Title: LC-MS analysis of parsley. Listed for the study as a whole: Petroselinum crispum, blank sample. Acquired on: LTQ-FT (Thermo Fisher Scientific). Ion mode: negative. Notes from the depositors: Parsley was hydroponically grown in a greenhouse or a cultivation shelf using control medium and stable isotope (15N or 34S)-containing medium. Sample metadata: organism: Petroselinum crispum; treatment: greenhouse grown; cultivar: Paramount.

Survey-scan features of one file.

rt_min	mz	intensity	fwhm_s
49.74	575.1987	6.3e4	16
49.74	679.1338	5.3e4	13
49.74	850.0419	2.4e4	47
49.74	519.3176	2.0e4	18
49.77	577.2145	5.3e4	18
49.77	989.2216	2.6e4	18
49.77	533.2246	2.1e4	23
49.77	931.2516	1.9e4	13
49.80	581.5993	3.5e4	17
49.80	1387.8036	3.3e4	7
49.80	1372.2996	3.0e4	16
49.80	650.0210	3.0e4	11
49.80	1047.2258	2.4e4	9
49.80	526.2049	2.2e4	11
49.80	736.6871	2.0e4	11
49.80	1243.3005	1.7e4	25
49.83	1032.2211	6.0e4	15
49.83	1415.8027	4.4e4	10
49.83	765.3550	2.9e4	16
49.83	1357.2954	2.0e4	34
49.83	850.0276	1.8e4	45
49.86	1400.2947	6.2e4	11
49.86	581.6073	4.7e4	50
49.86	675.2679	4.4e4	17
49.86	650.0302	3.9e4	25
49.86	591.1724	3.2e4	18
49.86	690.6575	2.8e4	25
49.86	442.0269	2.0e4	33
49.86	356.4733	1.7e4	22
49.89	1075.2221	8.2e4	15
49.89	649.3081	2.4e4	15
49.89	833.1203	1.9e4	20
49.93	1428.2905	5.6e4	15
49.93	1471.7918	5.5e4	11
49.93	1443.2956	4.6e4	15
49.93	735.1104	2.5e4	17
49.93	147.0318	2.2e4	17
49.98	1247.2970	3.1e4	15
49.98	1193.3572	2.7e4	14
49.98	661.2721	2.5e4	20
49.98	1301.3663	2.3e4	13
49.98	773.0979	2.1e4	24
50.02	521.2247	6.8e4	17
50.02	729.0977	6.2e4	18
50.02	1385.7923	2.8e4	19
50.05	421.2085	5.0e4	14
50.05	581.6172	4.1e4	17
50.05	993.2892	4.0e4	14
50.05	526.2263	4.0e4	19
50.05	650.0410	3.9e4	15
50.05	1097.4088	3.7e4	20
50.05	480.4681	3.1e4	17
50.05	613.9285	3.0e4	15
50.05	690.6691	2.6e4	11
50.05	552.5383	2.3e4	8
50.05	1091.3257	1.9e4	12
50.05	442.0326	1.7e4	15
50.05	409.2902	1.7e4	8
50.08	413.2185	5.4e4	13
50.08	1107.3565	2.5e4	18
50.08	839.3917	2.3e4	16
50.08	1343.3540	2.2e4	13
50.08	1399.3435	2.1e4	13
50.11	709.1989	7.8e4	13
50.11	607.2040	3.9e4	15
50.11	681.1572	3.8e4	23
50.11	699.1679	2.9e4	12
50.11	545.1309	2.9e4	15
50.11	453.1045	2.0e4	19
50.11	1031.3780	1.9e4	13
50.11	526.2564	1.9e4	14
50.11	1071.3574	1.7e4	13
50.14	1313.3435	3.2e4	11
50.14	581.6452	2.8e4	9
50.14	650.0727	2.6e4	7
50.14	613.9587	2.0e4	9
50.14	480.4918	1.9e4	9
50.14	736.7454	1.9e4	12
50.14	1024.2430	1.8e4	11
50.17	767.4102	5.6e4	13
50.17	777.2243	2.9e4	19
50.20	1017.2163	5.6e4	30
50.23	581.6268	3.2e4	15
50.23	526.2327	3.0e4	15
50.23	989.2210	2.2e4	11
50.23	1381.3152	2.1e4	25
50.23	1342.2879	2.1e4	13
50.23	1005.4762	1.8e4	12
50.23	1105.0697	1.7e4	22
50.26	563.1412	5.0e4	46
50.26	689.1726	3.6e4	18
50.26	593.2821	3.2e4	14
50.26	613.9278	2.3e4	12
50.26	939.4445	1.7e4	19
50.30	1127.3826	4.7e4	20
50.30	591.1725	4.1e4	16
50.30	1095.3569	2.3e4	16
50.30	607.3340	2.1e4	25
50.33	445.2084	6.4e4	14
50.33	915.4450	5.9e4	13
50.33	565.3235	4.8e4	18
50.33	581.6328	3.4e4	13
50.33	526.2406	3.0e4	13
50.33	519.3181	2.9e4	18
50.33	650.0554	2.8e4	21
50.33	613.9447	2.4e4	15
50.33	480.4811	2.4e4	13
50.33	736.7276	2.2e4	13
50.33	690.6813	2.2e4	33
50.33	552.5495	2.1e4	22
50.33	941.4609	2.0e4	10
50.33	689.3022	1.8e4	14
50.37	1117.5437	4.7e4	13
50.37	1117.3623	2.5e4	16
50.37	1203.3629	2.4e4	13
50.37	903.3509	2.0e4	10
50.40	1093.3406	3.0e4	22
50.44	653.1724	8.3e4	12
50.44	489.1983	8.0e4	16
50.44	607.1671	7.8e4	12
50.44	443.1927	4.7e4	20
50.44	1343.3156	3.7e4	12
50.44	1257.3165	3.7e4	12
50.44	1179.3414	2.2e4	14
50.44	1287.3281	2.0e4	10
50.50	965.3305	7.9e4	14
50.50	1125.2730	7.8e4	10
50.50	681.3704	6.2e4	17
50.50	999.2988	5.0e4	14
50.50	633.1831	5.0e4	19
50.50	480.4591	1.9e4	37
50.53	961.2981	5.0e4	15
50.53	703.2818	3.9e4	12
50.53	613.2509	3.4e4	14
50.53	973.2261	2.6e4	12
50.53	753.3912	2.4e4	35
50.53	1229.4137	1.8e4	12
50.56	1009.3200	4.6e4	11
50.56	1097.4077	3.9e4	17
50.56	625.3080	2.2e4	15
50.56	492.2173	2.0e4	47
50.60	565.2144	3.2e4	15
50.60	1069.2463	2.3e4	15
50.60	554.2179	2.3e4	15
50.60	811.4361	2.1e4	17
50.60	1381.2620	2.0e4	20
50.60	651.1204	2.0e4	25
50.60	1207.2787	1.9e4	25
50.60	883.2304	1.7e4	15
50.64	1071.3180	6.4e4	13
50.64	481.1720	4.5e4	17
50.64	1144.2274	3.9e4	16
50.64	1360.2797	3.8e4	18
50.64	526.2126	3.3e4	13
50.64	650.0252	3.2e4	31
50.64	613.9127	2.6e4	23
50.64	999.2805	2.4e4	11
50.64	736.6907	2.2e4	16
50.64	690.6504	2.2e4	23
50.64	552.5237	2.1e4	31
50.64	1105.0280	1.8e4	17
50.68	939.3146	7.8e4	16
50.68	311.0565	7.5e4	24
50.68	1403.2808	4.6e4	16
50.68	421.2083	4.0e4	16
50.68	697.1620	2.6e4	29
50.68	1035.1451	2.5e4	20
50.68	1035.2510	2.5e4	11
50.68	842.1731	2.3e4	22
50.68	373.1872	2.2e4	24
50.72	699.1778	3.8e4	25
50.72	581.6143	3.7e4	44
50.72	650.0418	3.5e4	25
50.72	526.2251	3.2e4	15
50.72	613.9286	2.6e4	27
50.72	859.2152	2.6e4	29
50.72	690.6668	2.5e4	31
50.72	1418.2862	2.2e4	11
50.72	1051.1988	2.2e4	20
50.72	1105.0482	1.9e4	22
50.72	1081.2453	1.7e4	27
50.75	739.1883	3.5e4	18
50.79	953.3298	4.2e4	10
50.79	975.3155	3.5e4	17
50.79	581.6024	3.4e4	23
50.79	1093.2464	3.3e4	17
50.79	531.1513	2.1e4	20
50.83	1019.2683	4.5e4	14
50.83	617.1516	3.6e4	23
50.83	481.2296	2.8e4	14
50.83	963.3149	2.6e4	12
50.86	435.2240	1.7e4	14
50.89	575.1412	9.1e4	20
50.89	515.1773	8.3e4	16
50.89	611.2561	5.6e4	16
50.89	1033.2832	3.0e4	11
50.89	1381.2979	1.8e4	16
50.89	957.2308	1.7e4	13
50.92	975.2418	3.1e4	16
50.92	667.3182	2.5e4	22
50.95	1097.3721	4.9e4	14
50.95	705.2035	4.5e4	13
50.95	650.0494	2.4e4	14
50.95	613.9405	2.1e4	14
50.98	509.2244	7.5e4	18
50.98	761.2293	3.9e4	14
50.98	1019.3406	2.8e4	33
50.98	661.2712	1.8e4	20
51.01	597.1829	4.4e4	35
51.01	413.1457	2.5e4	14
51.01	855.4623	2.0e4	14
51.01	693.2033	1.9e4	13
51.05	526.2225	2.4e4	32
51.05	735.3079	2.0e4	15
51.09	581.6029	2.7e4	20
51.12	489.1982	7.4e4	17
51.12	443.1926	5.2e4	20
51.12	679.3547	2.4e4	37
51.12	995.3411	1.9e4	13
51.12	1171.4459	1.9e4	26
51.12	721.1622	1.7e4	42
51.12	423.2240	1.7e4	17
51.16	587.1412	1.9e4	21
51.19	1299.2898	2.9e4	29
51.19	650.0268	2.5e4	13
51.19	613.9153	2.0e4	15
51.19	1003.4609	2.0e4	23
51.19	690.6523	1.7e4	15
51.19	736.6943	1.7e4	15
51.23	991.3098	4.9e4	17
51.23	1313.2690	4.4e4	21
51.23	1253.2849	3.4e4	15
51.23	569.1881	3.1e4	15
51.23	931.2517	2.6e4	15
51.23	526.2152	2.6e4	20
51.23	1071.3006	2.4e4	15
51.23	480.4528	1.9e4	15
51.23	883.2302	1.8e4	28
51.27	1283.2940	7.7e4	15
51.27	1228.2709	3.1e4	39
51.27	953.3298	2.0e4	13
51.27	1065.1717	1.7e4	15
51.30	1183.3727	6.2e4	15
51.30	481.2296	5.1e4	15
51.30	633.1829	5.1e4	19
51.30	1225.2890	4.9e4	17
51.30	983.3420	4.8e4	13
51.30	435.2241	3.5e4	15
51.30	839.3917	2.8e4	23
51.30	727.1721	2.2e4	19
51.30	639.3237	2.0e4	15
51.34	284.0329	3.1e4	28
51.34	526.2318	2.8e4	28
51.34	1111.2564	2.8e4	36
51.34	729.1878	2.2e4	21
51.34	480.4729	2.0e4	30
51.37	1223.3834	6.3e4	15
51.37	761.2299	4.2e4	15
51.44	816.1991	9.0e4	15
51.48	511.1462	3.8e4	19
51.48	772.2091	2.4e4	13
51.48	1364.3169	2.1e4	15
51.52	613.2505	8.2e4	15
51.52	1111.2235	1.9e4	36
51.55	533.2245	5.2e4	21
51.55	1021.2626	2.9e4	21
51.55	889.2256	2.5e4	41
51.55	526.2214	2.3e4	13
51.55	650.0327	2.0e4	9
51.55	613.9214	1.7e4	21
51.59	1227.2672	4.8e4	41
51.59	1125.3286	3.1e4	15
51.59	466.1989	1.8e4	17
51.62	423.2240	5.8e4	15
51.62	971.3408	4.8e4	13
51.62	469.2295	3.8e4	15
51.62	547.0981	1.9e4	17
51.66	547.1461	6.4e4	15
51.66	593.1516	4.6e4	17
51.66	647.2923	3.6e4	15
51.66	699.2501	1.9e4	17
51.66	581.6342	1.8e4	15
51.69	767.3705	4.1e4	44
51.69	1019.3410	1.9e4	23
51.73	777.1877	8.1e4	17
51.73	651.1559	2.2e4	15
51.73	769.1619	2.1e4	17
51.73	969.2312	2.0e4	19
51.73	579.3028	1.9e4	15
51.73	733.1979	1.9e4	17
51.73	941.2727	1.8e4	17
51.77	679.1784	1.8e4	19
51.80	993.2891	3.3e4	36
51.80	1121.2770	2.8e4	19
51.80	1033.3399	2.2e4	13
51.80	526.2481	1.8e4	16
51.83	849.2462	2.7e4	15
51.83	593.2089	2.5e4	21
51.83	581.6417	1.9e4	21
51.86	805.3304	2.0e4	14
51.90	883.2296	5.3e4	18
51.90	989.2573	4.8e4	20
51.90	811.2087	3.7e4	16
51.90	1091.2884	2.4e4	16
51.90	763.2457	2.1e4	16
51.90	883.2871	2.1e4	14
51.90	1003.4609	1.8e4	12
51.90	584.2652	1.8e4	18
51.94	397.1508	6.9e4	18
51.97	575.2715	2.3e4	20
51.97	899.2821	2.3e4	14
51.97	581.6290	1.9e4	16
52.00	1005.2517	3.6e4	16
52.00	581.6220	1.8e4	18
52.03	889.3707	4.2e4	12
52.03	765.1881	2.5e4	16
52.07	995.3402	9.0e4	25
52.07	905.3657	4.6e4	12
52.07	651.1474	2.5e4	20
52.07	803.2770	1.9e4	21
52.10	1097.3718	5.9e4	27
52.10	937.3139	2.0e4	67
52.14	585.2194	2.5e4	17
52.14	767.2044	2.1e4	15
52.14	581.6056	2.0e4	21
52.14	650.0272	1.7e4	21
52.14	693.2772	1.7e4	23
52.17	1101.2731	1.9e4	15
52.17	526.2142	1.8e4	11
52.17	631.2412	1.7e4	27
52.21	647.1982	2.7e4	15
52.21	526.2210	1.9e4	21
52.21	695.3494	1.7e4	27
52.25	483.2006	2.0e4	25
52.28	941.4602	8.6e4	13
52.28	1099.3878	5.5e4	13
52.28	813.3761	3.9e4	14
52.28	526.2470	2.7e4	8
52.28	577.2873	2.4e4	21
52.28	1255.3015	2.3e4	14
52.28	1053.3826	2.0e4	13
52.28	1211.3102	1.9e4	11
52.32	1153.2697	8.0e4	14
52.32	1297.3109	7.6e4	14
52.32	1139.3836	6.2e4	12
52.32	1355.3521	6.2e4	12
52.32	933.4710	3.0e4	12
52.32	581.6338	2.7e4	8
52.32	526.2363	2.6e4	11
52.32	751.2116	2.6e4	21
52.32	650.0531	2.5e4	19
52.32	717.2041	2.1e4	18
52.32	635.2560	2.0e4	18
52.32	613.9455	2.0e4	13
52.32	480.4818	1.9e4	13
52.32	736.7239	1.8e4	19
52.32	709.1773	1.7e4	16
52.35	587.1411	6.5e4	20
52.35	581.6238	2.7e4	20
52.35	661.1776	2.6e4	16
52.35	1257.4475	2.2e4	34
52.35	613.9358	1.9e4	23
52.35	1381.3155	1.8e4	23
52.35	441.2498	1.7e4	18
52.39	917.4602	2.3e4	12
52.39	1239.2686	2.1e4	16
52.42	577.2145	6.4e4	18
52.42	1173.4248	5.3e4	12
52.42	533.2244	3.9e4	18
52.42	971.3398	3.3e4	12
52.42	1115.3827	2.9e4	12
52.42	1265.3222	2.0e4	21
52.45	669.1464	4.3e4	17
52.45	1073.3727	2.6e4	14
52.45	581.6154	2.4e4	26
52.45	526.2254	2.2e4	14
52.45	650.0371	2.1e4	14
52.45	613.9256	1.8e4	12
52.48	797.2295	8.7e4	21
52.48	1043.2305	4.1e4	14
52.48	610.1620	2.7e4	19
52.51	1117.3984	2.7e4	11
52.55	765.3544	1.7e4	36
52.59	1241.2844	4.3e4	18
52.63	1343.3157	2.9e4	16
52.63	1413.3953	2.4e4	14
52.63	1443.3686	2.4e4	18
52.63	579.2299	2.1e4	18
52.63	789.2816	2.1e4	18
52.66	1387.3424	9.1e4	14
52.66	941.2720	8.0e4	21
52.66	1141.3986	7.3e4	14
52.66	313.0721	2.4e4	16
52.70	353.1608	6.5e4	9
52.70	845.3812	6.0e4	12
52.70	1091.3252	5.8e4	11
52.74	795.3083	2.6e4	14
52.74	1047.2991	1.9e4	16
52.78	819.2138	4.5e4	21
52.78	397.1507	2.0e4	23
